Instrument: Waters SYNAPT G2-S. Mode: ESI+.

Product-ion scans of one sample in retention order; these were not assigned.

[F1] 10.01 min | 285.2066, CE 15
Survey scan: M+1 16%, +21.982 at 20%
strong (>30%): 85.0212
medium (5-30%): 86.0254 214.1365 144.8840 270.2760
weak (<5%): 84.9889 103.9569 172.0359 184.1080 170.0891 247.1012 85.0538

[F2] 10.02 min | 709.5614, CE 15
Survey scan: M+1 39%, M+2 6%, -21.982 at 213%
strong (>30%): 307.1897 366.2663
medium (5-30%): 308.1920 367.2697
weak (<5%): 709.5657 368.2693

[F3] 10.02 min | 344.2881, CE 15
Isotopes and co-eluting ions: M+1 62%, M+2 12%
strong (>30%): 344.2849 85.0218
medium (5-30%): 285.2071 144.0966
weak (<5%): 286.2104 183.1704 84.0741 86.0251 95.0789 109.0950 129.0728

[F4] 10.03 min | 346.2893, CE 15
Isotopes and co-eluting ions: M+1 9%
strong (>30%): 85.0214 346.2896
medium (5-30%): 286.2103 86.0251 144.0967 145.0995 287.2124 87.0259 285.2054
weak (<5%): 84.0742 184.1735 183.1722 110.0988 95.0793 85.0956 109.0941 96.0824

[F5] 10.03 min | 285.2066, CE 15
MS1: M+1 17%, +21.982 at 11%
strong (>30%): 85.0213
medium (5-30%): 218.8913 95.0779
weak (<5%): 253.1017 88.0697 157.0904 216.1498 215.1087 208.8840 86.0242 123.1132

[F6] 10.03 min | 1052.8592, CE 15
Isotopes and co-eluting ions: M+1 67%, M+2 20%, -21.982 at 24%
strong (>30%): 307.1896 366.2665 709.5602
medium (5-30%): 1052.8564 710.5656 308.1927 367.2700 358.2985
weak (<5%): 711.5671 368.2702

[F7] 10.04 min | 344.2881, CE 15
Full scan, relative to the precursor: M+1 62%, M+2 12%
strong (>30%): 344.2845 85.0218
medium (5-30%): 285.2066 144.0965
weak (<5%): 286.2099 183.1703 86.0250 95.0787 84.0740 109.0950

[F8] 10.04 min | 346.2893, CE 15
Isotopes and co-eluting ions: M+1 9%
strong (>30%): 85.0215 346.2897 86.0251
medium (5-30%): 286.2104 144.0968 145.1001 184.1735 87.0256 95.0802
weak (<5%): 96.0821 287.2134 285.2095 109.0949 285.2033 84.0735 287.2198

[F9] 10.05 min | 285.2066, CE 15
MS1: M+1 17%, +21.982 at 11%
strong (>30%): 85.0219
medium (5-30%): 87.0250 89.0321 240.0287 270.2821 155.8794
weak (<5%): 204.0495 97.0582 114.9513 85.8662 185.0410 184.8813

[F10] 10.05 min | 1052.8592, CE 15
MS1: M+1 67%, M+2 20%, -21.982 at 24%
strong (>30%): 307.1897 366.2664 709.5603
medium (5-30%): 710.5650 367.2701 1052.8569 308.1925
weak (<5%): 358.2977 166.0777 711.5706

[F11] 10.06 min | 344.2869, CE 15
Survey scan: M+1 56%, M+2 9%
strong (>30%): 344.2838 85.0216
medium (5-30%): 285.2062 144.0964
weak (<5%): 183.1696 286.2102 95.0789 86.0253 84.0738 109.0949

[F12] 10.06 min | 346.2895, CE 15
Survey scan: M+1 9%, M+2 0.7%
strong (>30%): 85.0216 346.2895 86.0250 286.2100
medium (5-30%): 144.0960 145.0993 184.1727 287.2111 110.0991 183.1721 285.2065
weak (<5%): 87.0250 84.0728 95.0784 146.1026 85.0773 109.0954 87.0285 146.0977 202.1856 129.0743 162.1092

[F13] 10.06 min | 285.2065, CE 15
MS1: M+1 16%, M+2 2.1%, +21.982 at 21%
strong (>30%): 85.0220
medium (5-30%): 158.0907 267.1592 89.0529 84.0751 156.8853 106.0817 192.0918 171.0959 182.1011 184.1100 202.8159 157.0864 170.0899
weak (<5%): 222.1441 107.0789 231.8338 86.0221 55.0467 202.8549 67.0479 139.8826

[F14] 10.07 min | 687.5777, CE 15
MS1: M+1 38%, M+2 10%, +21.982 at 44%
strong (>30%): 344.2832
medium (5-30%): 345.2867
weak (<5%): 285.2069 85.0212 346.2885

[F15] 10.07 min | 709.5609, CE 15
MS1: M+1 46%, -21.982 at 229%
strong (>30%): 307.1898 366.2660
medium (5-30%): 308.1929 367.2691
weak (<5%): 367.2602 368.2735 709.5649

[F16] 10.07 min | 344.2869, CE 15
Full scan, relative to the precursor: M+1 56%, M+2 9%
strong (>30%): 344.2842 85.0217
medium (5-30%): 285.2070 144.0966
weak (<5%): 286.2104 183.1700 86.0251 95.0789 84.0740 109.0948 129.0728 145.1001

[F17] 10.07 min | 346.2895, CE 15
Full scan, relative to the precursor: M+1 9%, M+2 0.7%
strong (>30%): 85.0215 346.2896
medium (5-30%): 86.0250 286.2097 145.1004 144.0970 287.2119 87.0264 109.0947
weak (<5%): 163.1107 81.0645 129.0722 96.0837 144.1047 84.0749 95.0798 285.2092 185.1826 55.0484

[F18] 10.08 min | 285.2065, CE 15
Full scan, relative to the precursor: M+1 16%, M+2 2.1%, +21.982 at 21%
strong (>30%): 85.0213
medium (5-30%): 250.2196 158.0881 254.7386 253.1019 229.0820 259.2007 184.1064 206.8828 225.1215 215.8869 171.0999 227.1039 197.0402 171.1110 177.0982 151.0160 204.0318
weak (<5%): 109.0932 257.0644 184.9972

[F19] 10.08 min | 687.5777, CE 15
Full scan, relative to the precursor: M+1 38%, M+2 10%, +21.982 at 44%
strong (>30%): 344.2836
medium (5-30%): 345.2850
weak (<5%): 285.2084 85.0220 346.2902

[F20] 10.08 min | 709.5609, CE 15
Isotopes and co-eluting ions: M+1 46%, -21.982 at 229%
strong (>30%): 307.1896 366.2655
medium (5-30%): 308.1944 367.2704
weak (<5%): 709.5568 512.9719 368.2706

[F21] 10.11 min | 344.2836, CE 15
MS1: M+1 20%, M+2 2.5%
strong (>30%): 344.2824 85.0213
medium (5-30%): 285.2053 144.0964
weak (<5%): 86.0244 84.0743 95.0795 286.2094 183.1733 145.1008 109.0941 183.1676

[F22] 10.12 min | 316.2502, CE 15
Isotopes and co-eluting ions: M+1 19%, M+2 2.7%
strong (>30%): 67.0480 316.2504 286.0554 216.8544 257.2076 196.8650 144.9065 259.2098 272.1069 85.0238 276.0960
medium (5-30%): 273.7187 159.2064 141.8580 217.0848 137.0319 144.0945 247.1284 129.0719 88.8655 232.8807 112.8928 261.9919 155.0835 258.2116 278.1094 175.1458

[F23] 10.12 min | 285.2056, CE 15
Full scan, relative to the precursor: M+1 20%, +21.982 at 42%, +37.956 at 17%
strong (>30%): 85.0228 129.0733 211.1117
medium (5-30%): 243.0629 75.0201 229.1734 141.9884 206.8770 214.0322 79.0460 174.0945 183.1111 199.8696 134.9859 208.0254 70.0709 227.8836 167.8647 170.0913 85.0941 81.0031 88.0696 200.8965 269.8593 147.9777 252.9406 211.1034 105.0631

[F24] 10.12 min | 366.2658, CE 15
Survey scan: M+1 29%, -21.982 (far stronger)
strong (>30%): 341.2383 340.2114 103.0469 307.1925 356.9455 308.8617 309.0117 159.0746 210.0113 115.0501 169.0359 245.1121
medium (5-30%): 253.8253 179.0997 111.0370 224.9495 226.9883 307.8658 168.9756 308.0346

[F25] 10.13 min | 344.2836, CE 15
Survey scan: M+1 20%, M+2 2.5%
strong (>30%): 344.2836 85.0216
medium (5-30%): 285.2053 144.0955
weak (<5%): 86.0246 286.2083 109.0939 145.0987 84.0735 95.0779 183.1729 67.0482 183.1684 201.1811 123.1129

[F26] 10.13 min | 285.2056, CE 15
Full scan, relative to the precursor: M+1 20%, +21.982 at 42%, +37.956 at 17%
strong (>30%): 144.8786 85.0216 143.0778 195.0232 237.0354 225.0353 249.1873 221.0849 221.8063 226.2523 116.0511 128.0553 165.0670 218.0885 252.0233 213.0314
medium (5-30%): 145.0792 215.8887

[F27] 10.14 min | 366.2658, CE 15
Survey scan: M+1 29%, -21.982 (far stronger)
strong (>30%): 323.0847 253.8832 264.9094 116.0433 180.9819 349.2376 328.1596 79.0473 178.0009 286.9991 291.1610 309.1999 352.2000 169.9122 307.1855
medium (5-30%): 159.9058 338.3820 349.3109 177.8945 135.1123 308.1876 233.8409

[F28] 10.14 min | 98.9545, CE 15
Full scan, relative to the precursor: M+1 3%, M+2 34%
strong (>30%): 92.2425

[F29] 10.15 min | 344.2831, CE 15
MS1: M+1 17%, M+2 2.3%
strong (>30%): 344.2834 85.0212
medium (5-30%): 144.0959 285.2062
weak (<5%): 95.0784 326.0278 85.0933 183.1675 167.8468 86.0234 183.1726 286.2134 123.1107 84.0750

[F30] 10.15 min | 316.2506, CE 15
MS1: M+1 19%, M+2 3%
strong (>30%): 316.2472 316.2545 85.0216 166.8916 304.0385 309.1346 137.0631 189.0984
medium (5-30%): 168.8623 227.1979 236.9222 84.0770 148.0459 225.0370 237.9078 83.0804 149.0902 256.0919 232.2197 162.9983 113.9023 303.0430 241.7358 238.2651 301.3264 199.1101 218.2777 255.2523

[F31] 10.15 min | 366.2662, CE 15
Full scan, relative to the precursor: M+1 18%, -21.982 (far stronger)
strong (>30%): 264.8932 99.0349 309.0079 144.0960 206.0598 267.8596 187.9925 103.0476 231.2717 356.8896 257.7894 347.1973 283.0797 172.8331 269.2091 300.2680 287.8084 195.9265
medium (5-30%): 307.1869 212.8223

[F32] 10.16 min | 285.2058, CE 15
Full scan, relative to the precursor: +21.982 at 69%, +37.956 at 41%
strong (>30%): 85.0227 158.9731 170.0907 270.3013 136.9993 157.0864 85.0560 95.0815 163.0706 246.9331 241.0263
medium (5-30%): 209.0926 193.0993 251.0920 113.0520 240.2295 226.2177 239.0554 195.8450 224.0245 235.0551 74.9305 228.0729 157.0809 166.0124 209.8693 226.9064

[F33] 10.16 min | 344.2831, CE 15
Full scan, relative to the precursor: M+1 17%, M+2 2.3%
strong (>30%): 344.2828 85.0212
medium (5-30%): 285.2073
weak (<5%): 144.0957 86.0253 201.1813 84.0741 286.2082 165.1580 129.0717 145.1006 95.0798 109.0945 103.0319 117.0845 60.0729

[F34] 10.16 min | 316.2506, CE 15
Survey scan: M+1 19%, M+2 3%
strong (>30%): 156.0760 316.2523 201.1818 174.8596 257.1726 298.2830 199.1274 316.2468 218.8610 85.0214 299.1971 161.0950 181.0558
medium (5-30%): 127.8804 85.0938 173.1475 302.0868 144.0963 255.1738 144.0919 161.0803 246.9225 172.8581 257.0618 85.0177

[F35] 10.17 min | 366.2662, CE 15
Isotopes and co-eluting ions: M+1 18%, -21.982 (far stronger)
strong (>30%): 309.0100 307.1646 311.2016 128.0584 278.1670 285.0785 243.8840 147.1108 325.2100 326.1920 307.1855 221.0694 305.1322 229.7726 184.0143 346.7332 233.8325
medium (5-30%): 155.0224 196.1129 361.1077 285.8508 290.1415 235.8691 348.2007 134.1428

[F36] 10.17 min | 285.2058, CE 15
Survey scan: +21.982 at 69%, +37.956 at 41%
strong (>30%): 158.0865 204.0598 177.0807 260.2025 136.0141 170.0900 97.0928 149.0896 172.1045 85.0233 174.8567 156.8804 224.1021 100.0687 225.0230 178.0009 220.8687 269.2646
medium (5-30%): 237.1025 269.0970 172.8573 196.9401 196.0297 282.9059 86.0871

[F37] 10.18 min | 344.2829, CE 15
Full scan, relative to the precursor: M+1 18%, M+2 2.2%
strong (>30%): 344.2835 85.0218
medium (5-30%): 285.2096 144.0964 285.2031
weak (<5%): 286.2088 183.1709 86.0253 163.1430 165.1595 134.1207 93.0623 228.2393 102.8978 212.0531 286.2181 103.0700 97.0955 109.0928 137.9523 238.8092 82.0655

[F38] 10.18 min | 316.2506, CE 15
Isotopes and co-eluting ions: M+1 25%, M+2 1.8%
strong (>30%): 85.0201 81.0641 316.2535 257.1697
medium (5-30%): 247.8729 144.0993 183.1143 191.9418 198.8679 174.0974 149.9241 298.2188 183.0614 137.1243 171.8603 86.9491 227.9477 269.2572 109.9638 135.0735 151.0480 254.2500 253.8531 109.8687 193.8056

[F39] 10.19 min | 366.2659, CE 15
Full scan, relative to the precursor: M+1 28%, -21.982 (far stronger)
strong (>30%): 164.8653 189.1200 251.8438 281.0979 162.0278 332.1602 248.8769 240.2314 227.1760 238.8324 131.9937 165.0208 189.8421 263.1336 307.9722 307.1826 307.1911 245.8369
medium (5-30%): 250.9528 292.7006 240.1217

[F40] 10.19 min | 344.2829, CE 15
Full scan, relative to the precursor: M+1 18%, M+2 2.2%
strong (>30%): 344.2833 85.0218
medium (5-30%): 285.2072
weak (<5%): 144.0978 84.0737 183.1700 286.2106 178.0245 85.0953 83.0788 341.8728 71.0772 61.0787 86.0261 85.0790

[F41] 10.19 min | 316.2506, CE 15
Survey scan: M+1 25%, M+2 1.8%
strong (>30%): 85.0211 316.2491 257.1727
medium (5-30%): 159.8860 230.1539 165.0611 254.2515 299.2463 246.8604 257.2108 84.0713 157.8947 297.1025 83.0779 276.1141 280.8081 246.1363 93.8662 286.2367 172.8574 218.0227 156.8838 123.9877 260.0827 133.0713 66.8913 127.8763

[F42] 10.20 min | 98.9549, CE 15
strong (>30%): 63.0921

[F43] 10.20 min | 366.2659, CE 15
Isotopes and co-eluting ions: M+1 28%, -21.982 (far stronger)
strong (>30%): 307.1893 325.1271 167.0311 142.0464 308.1949 147.0397 181.0898 324.2350 236.9985 203.9222 188.8609 81.0622 130.1545 260.8057
medium (5-30%): 311.2054 116.9267 154.0028 169.0671 139.1057 293.1056 201.8857

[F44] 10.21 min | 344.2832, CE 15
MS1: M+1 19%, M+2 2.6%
strong (>30%): 344.2834 85.0215
medium (5-30%): 144.0964 285.2059
weak (<5%): 109.0962 183.1693 95.0794 321.7388 59.9968 207.0937 124.0441 86.0262 167.8133 81.0618 286.2076 85.0777 258.0530

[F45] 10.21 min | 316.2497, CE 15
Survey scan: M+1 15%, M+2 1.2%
strong (>30%): 85.0224
medium (5-30%): 214.9151 191.1657 316.2478 228.2017 99.9400 214.1115 109.0604 117.0656 231.0202 265.0539 180.1066 249.0181 177.0531 212.0228 263.9320 272.1172 103.0446 279.1223 99.0753 197.0796 255.3213 278.8339 279.3057 189.1553 123.9990 172.8508 137.0302

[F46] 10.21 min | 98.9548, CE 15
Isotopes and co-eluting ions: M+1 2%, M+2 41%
strong (>30%): 68.6375
medium (5-30%): 72.2616 55.9087

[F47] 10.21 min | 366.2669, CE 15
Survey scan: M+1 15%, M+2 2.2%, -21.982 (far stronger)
strong (>30%): 191.1386 322.3576 178.1302 177.8959 333.7056 146.0944 361.0453 278.8330 191.0842 214.9987
medium (5-30%): 286.8610 176.8800 347.1711 113.8633 350.8125 205.1399

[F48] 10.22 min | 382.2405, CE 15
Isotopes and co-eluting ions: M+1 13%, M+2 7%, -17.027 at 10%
strong (>30%): 157.0946 306.8794 342.2430 191.8433 168.0737 327.9511 254.8640 325.0206 171.8718 109.0941 119.0859 138.1381 309.9479

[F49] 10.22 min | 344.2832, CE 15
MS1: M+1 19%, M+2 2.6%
strong (>30%): 344.2829 85.0214
medium (5-30%): 144.0967 285.2066
weak (<5%): 86.0257 183.1733 286.2139 95.0782 71.0798 67.0476 184.1739 84.0750

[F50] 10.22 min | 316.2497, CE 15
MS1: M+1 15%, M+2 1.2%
strong (>30%): 316.2529
medium (5-30%): 144.0927 144.0337 294.8088 173.1465 243.0461 87.0250 160.8785 256.0553 137.0791 85.0195 255.0699 170.8851 171.8600 271.1830 95.0794

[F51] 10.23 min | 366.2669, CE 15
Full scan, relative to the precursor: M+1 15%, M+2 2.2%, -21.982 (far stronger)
strong (>30%): 284.8664 273.8982 247.0398 134.9364 302.0433 198.2191 134.0942 188.8214 111.0033 313.7708 116.9877 185.8629 183.0809 320.2779
medium (5-30%): 166.0736 329.2318 193.0942 339.4197
